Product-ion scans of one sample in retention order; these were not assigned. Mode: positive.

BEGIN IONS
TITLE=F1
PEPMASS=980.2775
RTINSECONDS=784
73.0472 1
147.0645 3
207.0328 3
221.0830 7
266.9950 1
281.0518 16
295.1026 3
341.0191 11
355.0696 17
369.1221 1
415.0341 6
429.0917 22
503.1052 15
963.2481 2
963.9255 1
980.2755 100
END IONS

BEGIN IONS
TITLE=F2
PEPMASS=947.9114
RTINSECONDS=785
364.3583 3
381.3852 12
645.6272 85
647.6393 4
663.6400 16
929.9016 14
947.9127 100
END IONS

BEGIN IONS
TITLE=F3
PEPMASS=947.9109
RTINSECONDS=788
364.3568 3
381.3836 10
645.6274 72
647.6343 6
663.6409 15
929.8974 15
947.9088 100
END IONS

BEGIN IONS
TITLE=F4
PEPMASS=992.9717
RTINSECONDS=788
645.6312 50
663.6399 10
929.9119 9
947.9078 100
992.9738 4
END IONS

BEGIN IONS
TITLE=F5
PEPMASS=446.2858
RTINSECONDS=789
74.0955 43
86.0990 13
241.2163 7
446.2795 100
END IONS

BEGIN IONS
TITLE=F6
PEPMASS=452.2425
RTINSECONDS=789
60.0869 4
80.0505 100
133.0639 6
155.0728 10
163.1366 4
183.0897 6
367.1284 16
END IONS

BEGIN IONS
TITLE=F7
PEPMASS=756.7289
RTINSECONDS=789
80.0530 6
384.3167 6
386.3410 48
403.3421 6
403.3660 19
414.3726 42
431.4114 22
639.5729 31
639.6164 16
647.6407 12
657.5512 8
657.6065 8
665.6018 19
667.6111 8
683.6307 12
683.6584 16
697.6615 100
756.7307 8
END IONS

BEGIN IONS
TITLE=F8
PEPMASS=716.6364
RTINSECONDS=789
358.3120 28
375.3349 21
384.3259 51
386.3382 30
387.3412 17
388.3523 14
401.3542 35
404.3699 12
416.3726 12
639.5804 100
657.5870 23
663.5787 30
667.6049 37
671.6352 12
681.6044 45
685.6193 13
699.6060 35
699.6679 60
END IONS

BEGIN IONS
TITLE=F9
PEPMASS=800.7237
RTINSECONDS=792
355.2840 4
384.3270 22
401.3546 30
665.5959 100
683.5990 5
683.6369 11
701.5656 7
701.6121 47
800.7134 33
END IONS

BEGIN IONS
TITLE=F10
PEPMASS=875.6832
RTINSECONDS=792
195.0350 20
364.3611 5
381.3855 15
645.6223 100
663.6351 34
681.6476 99
875.6741 18
END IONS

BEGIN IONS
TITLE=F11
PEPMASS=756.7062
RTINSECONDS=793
88.1192 12
100.1100 12
358.3081 20
386.3394 67
401.3486 18
403.3772 25
414.3622 24
414.3818 22
639.5639 32
639.5829 30
647.6313 44
657.6157 14
661.6136 72
682.6351 14
683.6752 47
693.6300 33
697.6489 100
697.6779 62
END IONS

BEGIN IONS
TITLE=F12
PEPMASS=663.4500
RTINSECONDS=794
100.1123 4
364.3591 11
381.3857 43
439.1982 5
439.2165 6
495.2704 27
551.3143 8
607.3807 9
645.6292 100
663.4524 47
END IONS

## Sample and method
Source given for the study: unidentified soil organisms
Mass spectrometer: TripleTOF 5600
Method: positive mode, TripleTOF 5600
Material: soil
Study: Nitrogen deposition soil samples
Tags: untargeted soil metabolomics
